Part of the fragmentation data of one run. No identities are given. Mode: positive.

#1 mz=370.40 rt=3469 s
352.415(100)

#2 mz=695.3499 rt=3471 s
321.374(6)
339.978(12)
371.086(14)
372.123(8)
373.104(16)
552.090(3)
594.189(5)
608.341(4)
639.560(13)
676.886(8)
678.333(100)

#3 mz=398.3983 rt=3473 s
338.378(100)

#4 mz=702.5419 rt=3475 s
313.295(18)
339.317(27)
364.266(99)
390.273(100)
684.553(28)

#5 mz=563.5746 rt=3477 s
123.096(19)
125.080(20)
137.093(23)
139.117(15)
151.131(41)
165.140(22)
179.163(20)
193.157(42)
507.425(22)
527.642(41)
544.514(17)
545.554(100)
546.534(29)
563.570(41)

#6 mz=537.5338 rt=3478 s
253.295(6)
281.350(100)
299.356(33)
309.382(8)
519.607(15)
520.389(3)

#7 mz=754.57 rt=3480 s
95.085(4)
121.101(3)
266.285(4)
267.288(4)
364.263(13)
365.265(18)
366.267(8)
389.306(48)
390.309(100)
391.312(74)
613.557(26)

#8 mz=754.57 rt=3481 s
364.300(61)
365.282(73)
366.242(34)
389.330(18)
390.329(39)
391.293(31)
392.286(5)
613.585(100)
711.537(3)
735.646(4)
736.629(29)

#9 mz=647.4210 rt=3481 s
423.172(6)
479.234(36)
535.297(80)
591.360(100)
647.422(68)

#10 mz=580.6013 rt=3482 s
281.258(11)
517.516(5)
524.440(4)
545.555(6)
561.653(3)
562.811(52)
563.622(100)

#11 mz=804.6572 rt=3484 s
184.040(6)
418.417(10)
419.353(13)
420.362(7)
447.543(8)
605.711(8)
619.033(5)
619.749(100)
663.691(24)
745.576(14)
746.747(48)
769.886(6)
786.747(18)
787.754(12)

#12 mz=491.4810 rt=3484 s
95.085(64)
97.101(39)
109.101(91)
111.117(32)
113.060(96)
123.080(31)
123.117(100)
127.075(30)
137.096(37)
137.133(75)
151.148(64)
155.107(46)
222.149(34)
491.482(57)

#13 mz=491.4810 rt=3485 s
225.154(14)
267.250(17)
281.243(20)
295.251(17)
309.281(20)
323.337(22)
337.313(20)
351.311(17)
365.323(20)
379.427(16)
393.374(24)
407.385(18)
473.513(100)
474.410(36)

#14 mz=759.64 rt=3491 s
184.054(100)
617.733(5)
618.643(49)
741.723(19)

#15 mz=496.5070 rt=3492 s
100.076(6)
109.101(5)
111.116(4)
123.117(4)
138.128(3)
142.122(6)
156.139(3)
184.073(6)
240.232(4)
296.332(8)
422.473(11)
440.205(5)
478.496(12)
496.502(100)

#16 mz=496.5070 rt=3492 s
167.125(7)
436.412(4)
440.401(4)
443.512(10)
461.484(100)
478.548(31)
479.484(45)

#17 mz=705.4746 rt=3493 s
227.200(14)
311.348(20)
364.291(13)
365.283(24)
366.296(18)
390.290(7)
391.325(15)
392.320(18)
393.300(8)
563.710(19)
564.609(100)
649.394(24)
686.685(10)
687.653(26)

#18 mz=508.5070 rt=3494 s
448.475(3)
453.386(3)
472.478(4)
473.474(6)
476.540(5)
489.819(5)
490.547(56)
491.487(100)

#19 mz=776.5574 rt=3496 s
385.317(34)
392.333(100)
635.635(4)
758.659(14)

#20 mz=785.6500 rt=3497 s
184.044(100)
601.562(7)
602.589(7)
725.590(54)
726.595(43)
767.684(19)

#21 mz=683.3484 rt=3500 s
291.287(16)
309.303(92)
314.370(7)
339.994(28)
370.427(7)
627.510(14)
665.030(11)
666.211(100)

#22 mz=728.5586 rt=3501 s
339.308(22)
364.311(3)
390.277(100)
587.554(11)
710.631(14)

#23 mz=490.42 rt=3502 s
181.142(14)
222.155(52)
430.435(5)
472.486(14)
473.440(100)

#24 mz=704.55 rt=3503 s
314.336(4)
339.354(6)
340.331(9)
341.321(6)
364.304(22)
365.303(34)
366.272(21)
390.285(10)
391.297(17)
392.300(14)
563.578(100)
686.662(20)

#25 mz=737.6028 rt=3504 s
184.107(4)
198.163(12)
283.266(10)
316.190(10)
340.347(100)
366.368(12)
368.413(5)
422.379(11)
481.386(89)
540.458(35)
662.584(76)
705.751(3)
719.719(6)

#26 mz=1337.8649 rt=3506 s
630.737(35)
647.579(11)
770.851(12)
772.675(100)
797.649(32)
954.838(62)
971.677(37)
972.827(35)
1116.842(55)
1134.678(26)
1175.952(12)
1302.095(12)
1320.008(85)
1328.639(16)

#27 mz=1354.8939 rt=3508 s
566.658(11)
567.687(5)
770.707(3)
771.714(5)
787.773(6)
788.676(100)
789.729(54)
790.637(3)

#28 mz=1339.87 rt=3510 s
568.759(8)
631.818(8)
632.784(6)
762.892(6)
764.645(6)
770.596(10)
772.713(100)
773.794(24)
774.762(26)
788.706(38)
1118.939(17)
1136.742(7)
1321.396(6)
1322.068(20)

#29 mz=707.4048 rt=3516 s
184.035(4)
321.981(38)
333.334(30)
351.352(100)
566.628(4)
688.922(7)
690.228(74)

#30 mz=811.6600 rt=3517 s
184.066(76)
440.529(18)
627.638(15)
628.609(15)
751.639(100)
752.616(91)
753.675(6)
793.728(14)

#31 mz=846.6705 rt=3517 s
184.054(90)
552.393(4)
562.426(5)
564.260(8)
580.366(6)
659.596(8)
660.684(12)
661.677(100)
705.642(91)
786.762(9)
787.647(37)
788.672(69)
828.715(19)
829.859(9)

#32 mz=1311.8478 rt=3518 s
566.632(8)
706.683(3)
746.693(100)
762.738(4)
772.725(12)
774.097(4)
774.787(4)
788.671(48)
971.607(8)
1149.894(3)
1293.906(8)

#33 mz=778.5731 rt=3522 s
361.319(6)
364.266(10)
387.321(42)
389.391(12)
390.328(30)
392.280(100)
415.320(5)
418.332(30)
637.579(36)
760.617(22)

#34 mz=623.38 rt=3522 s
455.198(15)
511.261(100)
567.323(47)
623.386(6)

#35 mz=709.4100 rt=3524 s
322.011(20)
322.999(13)
324.028(20)
335.303(11)
351.296(68)
352.379(34)
563.702(4)
653.603(15)
690.923(13)
692.264(100)

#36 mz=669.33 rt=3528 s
277.337(4)
283.319(7)
295.254(28)
311.369(8)
312.352(4)
340.006(10)
557.455(9)
613.488(100)
650.741(9)
651.688(19)
652.359(27)

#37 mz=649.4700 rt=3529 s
481.249(37)
495.265(16)
535.334(7)
536.337(60)
537.343(97)
551.329(12)
592.400(24)
593.403(100)
649.465(20)

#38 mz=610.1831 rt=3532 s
147.066(5)
149.045(18)
221.085(34)
239.095(12)
266.999(13)
281.051(21)
285.010(28)
299.062(16)
326.966(3)
344.977(5)
355.070(100)
400.985(17)
415.037(10)
418.995(5)

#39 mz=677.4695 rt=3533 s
509.281(25)
565.344(100)
621.407(17)

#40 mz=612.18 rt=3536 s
149.045(25)
221.084(38)
223.081(17)
266.999(14)
281.051(20)
283.048(17)
285.009(26)
287.007(21)
299.062(16)
301.059(15)
355.070(62)
356.071(39)
357.068(100)
402.983(20)

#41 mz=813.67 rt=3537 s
184.048(100)
185.030(16)
186.077(5)
753.640(7)
754.613(4)
795.076(6)
795.804(14)

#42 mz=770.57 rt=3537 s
93.070(9)
95.085(12)
107.085(7)
109.101(9)
121.101(8)
123.117(7)
135.117(6)
184.073(100)
205.195(10)
271.242(7)
332.295(10)
341.305(82)
395.316(6)
629.550(77)

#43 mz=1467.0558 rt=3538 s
629.542(26)
631.291(26)
721.044(49)
721.770(29)
747.738(40)
762.622(29)
788.752(100)
796.670(45)
814.753(35)
866.502(25)
899.365(28)
1323.539(54)
1383.296(23)
1450.353(43)

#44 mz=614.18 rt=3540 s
149.045(20)
221.084(24)
222.085(12)
223.081(25)
283.048(19)
287.007(25)
301.059(16)
355.070(23)
356.070(29)
357.068(100)
358.068(48)
359.066(61)
402.982(11)
404.980(16)

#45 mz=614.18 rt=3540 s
221.131(3)
223.059(3)
283.160(5)
355.068(18)
356.120(24)
357.079(100)
358.067(47)
359.077(69)
373.096(5)
374.119(3)
375.162(4)
557.428(3)
581.050(15)
597.028(12)

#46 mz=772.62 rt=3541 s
184.062(95)
629.600(7)
630.675(13)
631.589(100)

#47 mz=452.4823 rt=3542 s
312.306(4)
338.403(6)
356.372(5)
366.454(8)
424.454(100)
434.467(19)
435.435(7)

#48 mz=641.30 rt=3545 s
267.180(32)
283.210(6)
311.347(5)
313.323(5)
340.021(10)
459.329(7)
513.439(5)
515.429(7)
529.358(8)
567.340(7)
585.344(100)
622.745(31)
623.584(70)
624.272(44)

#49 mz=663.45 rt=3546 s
496.429(4)
552.897(100)
554.684(6)
607.636(70)
608.484(68)

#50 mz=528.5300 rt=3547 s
115.053(100)
125.149(10)
127.151(8)
133.113(6)
155.189(10)
191.217(6)
193.225(6)
421.493(6)
445.527(7)
472.401(7)
475.394(6)
493.565(6)
510.484(20)
511.578(22)

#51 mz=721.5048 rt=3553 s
184.114(13)
185.087(4)
455.260(3)
465.343(4)
567.450(4)
579.573(11)
580.570(100)
704.826(4)

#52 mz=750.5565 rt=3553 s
189.122(8)
361.444(6)
364.250(10)
387.340(15)
390.326(6)
607.698(27)
608.654(11)
609.553(43)
651.629(6)
663.575(100)
664.651(11)
666.606(11)
675.712(6)
707.895(9)

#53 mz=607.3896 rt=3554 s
439.203(24)
495.266(100)
551.329(29)

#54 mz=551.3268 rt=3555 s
383.141(11)
439.203(53)
495.266(100)
551.329(7)

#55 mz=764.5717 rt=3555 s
102.127(100)
125.000(3)
184.073(51)
185.077(10)
186.078(4)

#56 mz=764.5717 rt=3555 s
184.073(100)
185.052(16)
186.066(9)
404.198(4)
579.509(28)
663.549(5)
665.433(3)

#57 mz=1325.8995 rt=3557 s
166.131(7)
327.345(7)
439.156(7)
439.200(8)
495.267(94)
529.447(7)
551.328(100)
607.393(38)
663.452(11)
736.629(7)
948.813(8)
1007.798(7)
1099.034(7)
1255.299(7)

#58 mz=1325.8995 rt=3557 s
439.231(6)
495.291(27)
551.351(23)
607.401(34)
663.486(100)

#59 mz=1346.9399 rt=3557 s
366.185(3)
631.592(14)
638.573(6)
657.043(19)
657.738(75)
762.685(82)
763.712(22)
981.988(44)
1067.078(14)
1103.436(15)
1143.163(31)
1143.892(100)
1233.285(31)

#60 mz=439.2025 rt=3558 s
327.078(100)
328.082(11)
383.141(41)
384.144(6)
439.204(7)

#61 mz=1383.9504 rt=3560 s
721.690(23)
730.325(21)
739.707(8)
789.833(7)
949.410(21)
1020.883(96)
1145.313(20)
1182.940(100)
1185.883(28)
1310.893(21)
1324.654(33)
1328.636(23)
1335.654(11)
1340.849(21)

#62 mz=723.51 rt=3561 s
184.090(5)
351.318(5)
581.782(3)
582.636(4)
607.377(8)
608.509(6)
663.482(48)
664.494(100)
667.586(9)
704.881(6)
705.872(9)

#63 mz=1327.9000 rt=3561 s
439.293(9)
440.335(5)
495.247(27)
496.266(26)
497.232(7)
551.347(14)
552.338(18)
553.400(6)
607.365(22)
608.424(30)
609.433(12)
663.484(53)
664.507(100)
665.488(38)

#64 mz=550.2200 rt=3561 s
95.085(4)
147.066(6)
149.045(25)
207.033(8)
221.084(100)
225.043(31)
239.095(31)
264.268(9)
265.272(11)
281.051(20)
295.103(36)
299.061(15)
355.070(11)
369.122(28)

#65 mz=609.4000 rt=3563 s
440.208(7)
441.210(10)
495.269(5)
496.270(49)
497.272(100)
552.332(15)
553.335(62)
609.396(10)

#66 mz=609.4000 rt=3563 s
355.097(50)
496.311(4)
497.300(8)
552.427(24)
553.354(100)
553.970(4)

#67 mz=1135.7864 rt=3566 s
613.739(3)
630.719(27)
631.704(42)
648.786(3)
649.751(6)
792.851(3)
793.770(9)
810.649(3)
811.700(4)
955.689(15)
972.682(3)
973.855(12)
1117.858(100)

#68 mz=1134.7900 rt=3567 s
612.728(4)
630.693(63)
648.642(11)
792.762(8)
810.898(4)
954.859(15)
972.809(14)
1116.902(100)

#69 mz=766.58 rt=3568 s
102.128(47)
103.131(14)
121.101(3)
184.073(25)
203.180(3)
264.268(3)
280.300(3)
361.274(20)
377.306(3)
378.277(16)
389.305(100)
403.321(4)
406.308(6)

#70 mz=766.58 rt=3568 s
361.310(9)
364.323(5)
378.270(100)
389.286(38)
390.253(3)
404.363(4)
406.326(39)
625.564(6)
748.624(24)

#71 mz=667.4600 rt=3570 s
96.012(7)
320.062(9)
439.154(7)
441.210(7)
442.216(15)
443.212(8)
497.273(38)
498.275(100)
499.278(78)
553.334(9)
554.338(54)
555.340(67)
611.408(19)
663.374(7)

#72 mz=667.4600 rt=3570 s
554.399(9)
555.374(10)
609.511(5)
610.506(36)
611.474(100)

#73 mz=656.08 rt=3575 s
200.989(6)
341.312(8)
371.324(16)
428.305(7)
553.772(4)
567.590(5)
599.436(31)
600.595(11)
609.646(4)
620.709(5)
621.620(4)
637.645(100)
638.704(29)
639.569(6)

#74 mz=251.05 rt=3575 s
111.074(6)
117.158(8)
123.088(17)
129.169(7)
136.999(10)
151.098(6)
155.007(9)
181.188(9)
191.108(17)
193.244(9)
205.152(4)
212.151(6)
233.093(100)
234.004(11)

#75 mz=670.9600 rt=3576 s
283.306(39)
295.342(15)
296.322(15)
312.306(38)
313.364(33)
397.257(18)
523.505(26)
612.625(13)
613.749(22)
614.556(45)
615.412(16)
638.351(14)
652.727(100)
653.912(98)

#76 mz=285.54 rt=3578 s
96.949(30)
103.101(16)
120.935(21)
137.025(16)
207.068(24)
208.051(31)
223.081(49)
224.031(23)
227.250(16)
239.299(56)
240.139(13)
243.068(17)
269.046(100)
269.836(34)

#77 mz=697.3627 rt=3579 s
305.287(21)
323.322(100)
340.011(29)
678.967(5)
680.233(87)

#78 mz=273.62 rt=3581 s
129.093(15)
167.170(20)
175.194(21)
208.978(28)
209.922(20)
213.254(27)
214.234(35)
231.132(30)
239.211(21)
245.258(39)
246.222(39)
255.241(100)
256.026(30)
257.218(83)

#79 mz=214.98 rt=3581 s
168.057(100)
214.981(50)

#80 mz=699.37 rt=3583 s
305.201(5)
307.326(5)
323.371(58)
324.360(28)
325.350(26)
340.165(16)
340.959(18)
342.054(15)
680.224(4)
682.311(100)

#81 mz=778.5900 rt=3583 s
116.143(4)
184.073(19)
185.077(3)
255.232(3)
283.263(5)
284.267(4)
294.315(6)
387.289(100)
389.305(5)
392.292(20)

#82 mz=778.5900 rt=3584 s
387.337(34)
390.300(4)
392.308(100)
392.934(3)
418.330(4)
637.644(4)
734.746(4)
760.637(18)

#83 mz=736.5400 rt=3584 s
184.073(100)
185.077(21)
186.077(9)
227.201(27)
228.204(11)
266.284(38)
294.315(8)
551.329(10)
607.390(16)
663.453(6)

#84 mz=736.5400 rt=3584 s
184.052(39)
185.108(11)
227.178(26)
228.217(17)
283.284(7)
294.365(9)
311.387(5)
551.592(12)
595.700(5)
607.674(4)
663.491(100)
701.775(6)
718.587(11)
719.632(12)

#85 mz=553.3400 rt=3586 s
440.206(10)
441.209(18)
496.270(26)
497.272(100)
553.335(27)

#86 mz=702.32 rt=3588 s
324.270(19)
325.369(6)
326.384(20)
327.355(8)
364.243(100)
390.337(50)
392.454(20)
518.948(7)
642.732(9)
643.898(15)
645.702(7)
683.758(35)
684.730(76)
685.674(8)

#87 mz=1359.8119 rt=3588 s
108.988(26)
254.099(27)
464.352(27)
495.235(54)
637.032(30)
651.497(28)
711.820(32)
784.921(32)
865.709(27)
897.810(27)
973.750(32)
994.723(100)
1156.772(39)
1293.031(27)

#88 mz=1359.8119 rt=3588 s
697.611(3)
730.460(4)
775.848(3)
776.828(8)
994.943(100)
995.962(76)
1004.721(5)
1139.312(4)
1156.973(60)
1157.952(44)

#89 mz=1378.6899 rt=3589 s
655.572(31)
718.683(33)
774.700(21)
782.054(65)
813.684(31)
814.718(100)
1013.879(49)
1014.696(66)
1067.906(43)
1105.931(50)
1176.725(41)
1208.416(24)
1299.855(67)
1361.139(23)

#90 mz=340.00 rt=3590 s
91.009(1)
104.016(1)
105.024(1)
118.991(1)
121.019(2)
124.022(1)
130.991(14)
168.988(1)
196.983(5)
216.990(1)
218.985(3)
263.012(2)
276.043(21)
340.005(100)

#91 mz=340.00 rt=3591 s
104.121(17)
131.008(4)
197.071(6)
219.051(23)
263.034(23)
266.308(9)
276.157(100)
322.382(6)

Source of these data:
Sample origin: Homo sapiens
Instrument: LTQ Orbitrap Velos
Sample: method: lipidomics, positive mode, HSS T3 column, LTQ Orbitrap Velos; material: primary human microvascular endothelial cells; extract: MPLEx chloroform phase (lipids); time: 48 h; treatment: icMERS-CoV infection
Data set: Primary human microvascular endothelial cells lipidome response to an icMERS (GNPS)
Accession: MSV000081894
